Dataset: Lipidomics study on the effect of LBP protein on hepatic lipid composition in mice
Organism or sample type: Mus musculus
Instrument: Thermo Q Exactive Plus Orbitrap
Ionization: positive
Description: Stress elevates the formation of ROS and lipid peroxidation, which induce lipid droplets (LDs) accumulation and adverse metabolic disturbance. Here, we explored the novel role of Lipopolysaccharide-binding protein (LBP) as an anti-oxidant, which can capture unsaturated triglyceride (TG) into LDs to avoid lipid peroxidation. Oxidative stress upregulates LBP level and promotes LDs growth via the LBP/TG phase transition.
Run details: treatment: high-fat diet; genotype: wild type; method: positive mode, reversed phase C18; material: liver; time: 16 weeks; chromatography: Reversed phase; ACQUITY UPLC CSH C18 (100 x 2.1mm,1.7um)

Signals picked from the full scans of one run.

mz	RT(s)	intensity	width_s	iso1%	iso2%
464.2851	62	6.7e5	14	-	-
219.0275	62	6.4e5	7	-	-
326.1854	62	5.9e5	8	-	-
646.2781	62	5.6e5	9	41	-
449.0687	62	5.3e5	10	-	-
345.0013	62	5.2e5	8	-	-
210.0901	62	5.0e5	9	-	-
628.2676	62	3.9e5	8	-	-
394.1044	62	3.4e5	6	-	-
251.1865	62	3.4e5	6	-	-
329.0272	62	3.3e5	9	-	-
453.2748	62	3.1e5	6	-	-
592.3268	62	3.1e5	10	-	-
611.1229	62	2.6e5	14	-	-
309.2281	62	2.6e5	12	-	-
624.3181	62	2.3e5	8	-	-
228.9537	62	1.7e5	10	-	-
368.2326	63	9.9e5	9	21	-
437.2794	63	8.6e5	10	-	-
218.2125	63	7.1e5	8	-	-
282.1480	63	6.5e5	9	-	-
364.0548	63	5.0e5	8	-	-
630.2830	63	4.7e5	9	36	-
241.9991	63	4.3e5	10	-	-
222.9892	63	4.3e5	19	-	-
465.0431	63	4.2e5	12	-	-
289.1421	63	2.8e5	10	-	-
285.8962	63	2.8e5	12	-	-
273.1686	63	2.7e5	6	-	-
275.1268	63	2.6e5	6	-	-
333.1684	63	2.5e5	8	-	-
319.1532	63	2.2e5	9	-	-
483.2984	63	1.8e5	8	-	-
636.4386	63	1.5e5	6	-	-
345.2647	63	1.1e5	8	-	-
409.1639	64	1.2e6	8	19	-
226.1811	64	7.2e5	10	-	-
419.2690	64	4.0e5	10	-	-
244.1919	64	3.8e5	8	-	-
241.1072	64	2.5e5	14	-	-
266.1739	64	2.3e5	8	-	-
326.2545	64	1.9e5	6	-	-
353.8839	64	1.8e5	13	-	-
408.0818	64	1.6e5	5	-	-
652.2686	64	1.5e5	6	-	-
384.2971	64	1.5e5	9	-	-
574.3151	64	1.2e5	14	-	-
250.1789	65	4.0e5	9	-	-
381.3129	65	3.5e5	12	-	-
227.2128	65	2.7e5	9	-	-
606.2838	65	2.3e5	9	-	-
441.1328	65	2.3e5	9	-	-
207.0152	65	2.1e5	25	-	-
588.2723	65	2.1e5	12	-	-
502.2457	65	1.9e5	5	-	-
337.9098	65	1.8e5	13	-	-
615.2920	65	1.7e5	14	-	-
446.2558	65	1.7e5	10	-	-
289.1495	65	1.4e5	10	-	-
539.3596	65	1.4e5	8	-	-
211.1701	65	1.4e5	16	-	-
430.2246	65	1.3e5	6	-	-
620.2777	65	1.1e5	9	-	-
590.2886	67	8.9e5	12	24	-
574.2933	67	5.3e5	13	33	-
369.1709	67	3.1e5	9	-	-
366.2056	67	2.7e5	10	-	-
290.2702	67	2.7e5	9	-	-
542.2177	67	2.3e5	8	-	-
497.3373	67	1.8e5	9	-	-
265.2020	67	1.5e5	6	-	-
252.1372	67	1.3e5	5	-	-
429.2421	67	1.2e5	29	-	-
291.1640	67	9.2e4	8	-	-
224.9876	67	9.2e4	9	-	-
228.1969	68	1.5e6	12	14	-
326.2104	68	1.3e6	10	16	-
552.3316	68	9.2e5	12	31	-
474.2872	68	8.1e5	12	28	-
350.2105	68	7.3e5	14	21	-
479.3615	68	7.2e5	9	-	-
267.1238	68	6.9e5	10	-	-
246.2439	68	6.7e5	9	-	-
421.3191	68	5.5e5	10	-	-
431.2192	68	4.5e5	9	-	-
456.1702	68	3.8e5	12	-	-
449.3508	68	3.4e5	9	24	-
811.3119	68	3.2e5	9	78	-
638.2887	68	3.2e5	16	-	-
664.4694	68	3.2e5	14	36	-
347.1845	68	2.6e5	9	-	-
348.1950	68	2.4e5	12	-	-
570.2486	68	2.3e5	12	-	-
572.2772	68	2.1e5	9	-	-
399.3253	68	2.1e5	14	-	-
279.2179	68	1.5e5	5	-	-
1557.8814	68	1.5e5	6	-	-
210.1862	68	1.3e5	10	-	-
208.1341	68	1.1e5	16	-	-
303.1578	68	1.0e5	10	-	-
486.1681	68	1.0e5	6	-	-
502.3761	68	9.3e4	29	-	-
488.3028	69	6.7e5	12	33	-
614.2887	69	5.4e5	17	-	-
600.3329	69	3.4e5	16	-	-
274.8745	69	3.0e5	20	-	-
584.3372	69	2.1e5	14	-	-
534.3233	69	1.8e5	8	-	-
269.1758	69	1.4e5	10	-	-
292.2283	69	1.4e5	13	-	-
302.9267	69	1.4e5	14	-	-
263.2017	69	8.5e4	25	-	-
438.3803	69	8.0e4	24	-	-
436.3188	71	4.6e5	9	30	-
789.4711	71	3.8e5	6	-	-
437.1954	71	3.5e5	13	-	-
622.2937	71	3.1e5	14	33	-
290.8483	71	2.5e5	13	-	-
469.1646	71	2.0e5	6	-	-
397.2023	71	1.6e5	8	-	-
258.9006	71	1.6e5	17	-	-
599.2970	71	1.5e5	15	-	-
453.2065	71	1.4e5	10	-	-
310.2378	71	1.4e5	14	-	-
312.2543	71	1.4e5	17	-	-
356.3538	71	1.3e5	10	-	-
474.3811	71	1.1e5	29	-	-
426.8236	71	1.1e5	10	-	-
241.2172	71	1.0e5	27	-	-
212.8432	71	9.0e4	19	-	-
414.2170	72	1.5e6	9	-	-
502.3186	72	1.2e6	10	29	-
516.3345	72	7.0e5	10	-	-
352.2262	72	5.1e5	29	-	-
839.3434	72	4.7e5	8	35	-
281.1394	72	3.9e5	10	-	-
867.3759	72	3.6e5	7	48	-
459.2510	72	3.2e5	13	-	-
493.3426	72	2.6e5	12	-	-
679.3195	72	1.6e5	13	-	-
243.1602	72	1.5e5	21	-	-
558.3207	72	1.4e5	14	-	-
578.3464	72	1.3e5	12	-	-
406.3544	72	1.2e5	8	-	-
318.9007	72	1.1e5	16	-	-
246.1822	72	1.0e5	16	-	-
351.2543	72	1.0e5	12	-	-
433.2606	72	8.0e4	9	-	-
424.2843	72	7.7e4	13	-	-
239.2015	72	7.1e4	23	-	-
362.3278	73	1.4e6	10	23	-
576.3322	73	6.4e5	16	29	-
560.3371	73	2.7e5	16	44	-
536.3371	73	2.5e5	14	-	-
294.1841	73	1.6e5	9	-	-
254.2126	73	1.4e5	12	-	-
601.3362	73	1.3e5	14	-	-
269.2487	73	1.2e5	17	-	-
437.3759	73	1.2e5	17	-	-
874.7382	73	1.2e5	24	-	-
446.1364	73	1.1e5	8	-	-
354.2863	73	1.0e5	9	-	-
297.2072	73	9.9e4	24	-	-
598.2935	75	4.3e5	17	-	-
373.2963	75	9.9e4	29	-	-
358.8360	75	9.0e4	9	-	-
353.2305	76	1.4e5	17	-	-
302.2337	76	1.1e5	25	-	-
356.2895	76	1.0e5	24	-	-
554.3471	76	1.0e5	9	-	-
277.1060	76	9.6e4	20	-	-
532.4232	76	8.1e4	21	-	-
277.1807	76	7.3e4	19	-	-
230.2489	77	1.7e6	9	14	-
356.2574	77	8.2e5	9	24	-
400.2841	77	4.1e5	9	31	-
340.2840	77	3.0e5	11	-	-
354.2418	77	3.0e5	12	31	-
316.2859	77	2.1e5	15	-	-
384.3104	77	2.1e5	11	-	-
257.1757	77	1.2e5	34	-	-
228.2696	77	1.1e5	22	-	-
321.1321	77	9.4e4	11	-	-
225.1131	77	9.3e4	17	-	-
276.2330	77	7.8e4	9	-	-
897.7345	79	2.4e5	8	-	-
895.7195	79	2.0e5	8	69	-
901.7655	79	1.1e5	7	-	-
256.2282	79	1.1e5	12	-	-
336.8447	79	8.7e4	15	-	-
308.1997	79	7.9e4	9	-	-
476.3603	79	7.9e4	12	-	-
365.1589	79	7.4e4	8	-	-
332.1996	80	2.8e5	15	27	-
475.3316	80	1.3e5	9	-	-
871.7178	80	1.1e5	12	-	-
899.7449	80	9.8e4	19	-	-
364.8971	80	7.8e4	13	-	-
288.2909	81	1.4e6	12	22	-
294.2441	81	2.4e5	28	23	-
254.2489	81	1.2e5	17	-	-
286.3115	81	1.1e5	9	-	-
361.2751	83	1.8e6	12	25	4
621.3068	83	1.6e6	12	27	7
570.2851	83	9.4e5	17	26	-
659.2629	83	4.6e5	12	30	-
638.3335	83	4.4e5	11	35	-
272.2596	83	4.3e5	9	-	-
604.2801	83	3.6e5	9	38	-
244.2646	83	1.7e5	15	-	-
697.2190	83	1.3e5	9	-	-
666.3651	83	1.0e5	11	-	-
665.2711	83	8.6e4	9	-	-
603.2964	84	4.9e5	12	-	-
643.2891	84	3.5e5	13	31	-
681.2449	84	1.6e5	12	-	-
528.2512	84	9.5e4	8	-	-
380.0972	85	6.4e5	5	-	-
580.2824	85	5.4e5	11	35	-
758.5729	85	1.0e5	11	-	-
232.1174	85	7.6e4	22	-	-
406.2732	87	9.2e4	13	-	-
320.8710	87	8.6e4	20	-	-
427.0779	87	7.8e4	9	-	-
435.1587	87	7.1e4	7	-	-
336.2312	88	1.6e6	15	21	8
556.2825	88	1.4e6	11	31	9
290.2853	88	3.4e5	9	22	-
337.2748	88	2.8e5	15	-	-
584.2418	88	1.6e5	14	-	-
390.3593	88	1.2e5	9	-	-
388.2544	88	9.6e4	13	-	-
524.2794	88	9.1e4	9	-	-
606.2238	88	8.6e4	11	-	-
221.1182	88	7.9e4	11	-	-
564.3082	88	7.4e4	8	-	-
592.2676	88	7.2e4	11	-	-
346.3328	89	4.5e5	11	-	-
237.2223	89	8.0e4	20	-	-
320.2573	91	4.4e5	12	22	-
492.3109	91	2.4e5	15	-	-
568.2701	91	2.2e5	16	-	-
690.2591	91	1.8e5	8	-	-
225.1495	91	8.6e4	21	-	-
334.2154	92	1.3e6	21	22	8
302.3064	92	1.2e6	11	22	-
506.2665	92	7.2e5	9	20	-
540.3084	92	3.7e5	13	33	-
530.2673	92	2.0e5	9	-	-
576.4127	92	1.5e5	9	-	-
491.2783	92	1.2e5	11	-	-
531.2710	92	1.2e5	9	-	-
296.2595	93	1.4e6	12	21	-
279.1601	93	6.0e5	12	22	-
318.2415	93	5.3e5	11	-	-
674.2862	93	3.7e5	9	33	-
509.2894	93	3.7e5	13	-	-
658.3128	93	3.6e5	11	-	-
341.3177	93	3.3e5	13	-	-
490.2927	93	2.8e5	11	-	-
652.2958	93	2.6e5	9	-	-
317.1161	93	2.0e5	7	-	-
280.2365	93	1.9e5	149	-	-
261.2224	93	1.8e5	28	-	-
308.0922	93	1.7e5	81	-	-
363.2910	93	1.7e5	11	-	-
301.1422	93	1.6e5	7	-	-
347.3360	93	1.4e5	8	-	-
237.1859	93	1.3e5	32	-	-
340.2966	93	1.3e5	8	-	-
627.3921	93	1.2e5	7	-	-
553.3162	93	1.1e5	5	-	-
303.6480	93	1.1e5	7	-	-
325.2021	93	1.1e5	40	-	-
753.2947	93	9.7e4	7	-	-
267.1602	93	9.6e4	19	-	-
251.2378	93	7.5e4	8	-	-
468.3106	95	1.4e6	12	27	-
564.2508	95	5.8e5	11	39	-
488.3609	95	5.2e5	9	36	-
1133.6594	95	5.1e5	9	69	-
532.3868	95	4.1e5	12	27	-
650.2860	95	3.6e5	12	-	-
1149.6326	95	3.5e5	8	62	-
291.6480	95	2.2e5	14	-	-
472.3652	95	1.9e5	7	-	-
586.2333	95	1.8e5	11	-	-
231.1237	95	1.4e5	60	-	-
270.2439	95	1.1e5	29	-	-
493.3144	95	1.1e5	8	-	-
368.3159	95	8.7e4	13	-	-
370.3331	95	8.4e4	11	-	-
342.3012	95	7.9e4	23	-	-
444.3336	96	4.9e5	11	37	-
544.3811	96	4.5e5	9	-	-
385.2751	96	3.8e5	12	-	-
278.2490	96	3.6e5	13	-	-
330.2650	96	2.0e5	458	-	-
516.3922	96	1.6e5	9	-	-
476.2792	96	1.3e5	13	-	-
546.4010	96	1.3e5	13	-	-
278.2207	96	1.2e5	32	-	-
223.1339	96	1.2e5	20	-	-
548.2770	97	1.0e6	12	32	-
1125.6344	97	5.4e5	8	69	-
400.3074	97	3.8e5	12	-	-
1069.6293	97	2.6e5	9	-	-
570.2595	97	2.6e5	10	-	-
603.3913	97	2.5e5	9	-	-
572.3002	97	1.9e5	13	-	-
550.3281	97	1.5e5	11	-	-
383.2802	97	1.4e5	12	-	-
358.3694	97	1.4e5	39	-	-
383.3185	97	1.4e5	21	-	-
272.1505	97	1.0e5	48	-	-
1085.6598	99	1.3e6	9	59	-
1109.6601	99	1.1e6	8	65	30
1101.6327	99	6.5e5	9	49	25
561.3000	99	5.3e5	13	-	-
634.3130	99	4.5e5	13	38	-
1063.6756	99	4.4e5	9	-	-
301.5473	99	4.2e5	12	-	-
1067.6114	99	3.1e5	9	48	-
265.1810	99	1.8e5	10	-	-
271.1915	99	1.5e5	32	-	-
651.2886	99	1.4e5	13	-	-
255.1601	99	1.4e5	26	-	-
345.2650	99	1.3e5	33	-	-
239.1651	99	1.3e5	29	-	-
544.1116	99	1.3e5	10	-	-
258.0989	99	1.2e5	22	-	-
251.1652	99	1.2e5	22	-	-
323.2227	99	1.1e5	11	-	-
288.2543	99	1.1e5	17	-	-
239.1289	99	9.5e4	45	-	-
516.3087	100	1.6e6	13	35	-
540.2520	100	7.1e5	10	28	-
316.3221	100	6.7e5	16	28	-
448.3440	100	6.4e5	12	39	-
628.2949	100	4.4e5	12	41	-
301.5438	100	3.9e5	9	-	-
356.2806	100	2.8e5	9	-	-
562.2330	100	2.7e5	10	-	-
213.1131	100	1.8e5	55	-	-
559.3272	100	1.7e5	10	-	-
554.2912	100	1.7e5	10	-	-
299.2229	100	1.6e5	455	-	-
520.5573	100	1.6e5	10	-	-
217.1960	100	1.5e5	14	-	-
1046.6342	100	1.4e5	5	-	-
264.1969	100	1.3e5	12	-	-
620.2664	100	1.3e5	8	-	-
626.2857	101	3.6e5	12	-	-
573.3057	101	3.5e5	10	48	-
1077.6321	101	2.4e5	12	95	-
873.7329	101	2.1e5	13	-	-
1039.6769	101	2.0e5	6	-	-
520.1267	101	1.7e5	13	-	-
1043.6115	101	1.5e5	8	-	-
304.8970	101	1.2e5	37	-	-
1061.6586	102	6.7e5	10	55	-
604.2954	102	4.3e5	14	45	-
546.2593	102	4.2e5	13	40	-
555.2951	102	3.7e5	12	-	-
424.3438	102	3.1e5	12	-	-
1021.6293	102	2.4e5	9	-	-
1065.5974	102	1.9e5	6	-	-
672.2833	102	1.7e5	10	-	-
980.2834	102	1.4e5	11	-	-
209.1546	102	1.2e5	19	-	-
689.2138	102	8.2e4	13	-	-
610.3124	104	5.8e5	16	29	-
279.6481	104	2.1e5	7	-	-
581.3116	104	1.9e5	11	-	-
608.2303	104	1.6e5	9	-	-
516.2510	104	1.5e5	11	-	-
442.3545	104	1.3e5	8	-	-
612.5594	104	1.2e5	19	-	-
339.3018	104	1.1e5	7	-	-
502.3762	104	1.1e5	19	-	-
678.3004	104	1.1e5	9	-	-
269.2486	104	1.0e5	16	-	-
452.2790	105	7.3e5	12	25	-
336.2312	105	7.0e5	12	-	-
498.2850	105	3.5e5	16	-	-
520.2830	105	2.9e5	14	-	-
579.3907	105	2.5e5	12	-	-
511.3056	105	2.3e5	11	-	-
530.2902	105	1.6e5	9	-	-
528.1642	105	1.2e5	9	-	-
299.1867	105	9.7e4	16	-	-
249.2224	105	9.7e4	20	-	-
568.2691	105	9.1e4	9	-	-
223.9895	105	7.7e4	16	-	-
280.2646	106	1.0e6	11	16	-
482.3263	106	1.0e6	11	21	-
298.2752	106	9.5e5	12	19	-
343.3332	106	5.6e5	9	16	-
500.2771	106	5.1e5	13	29	-
339.2909	106	4.9e5	12	26	-
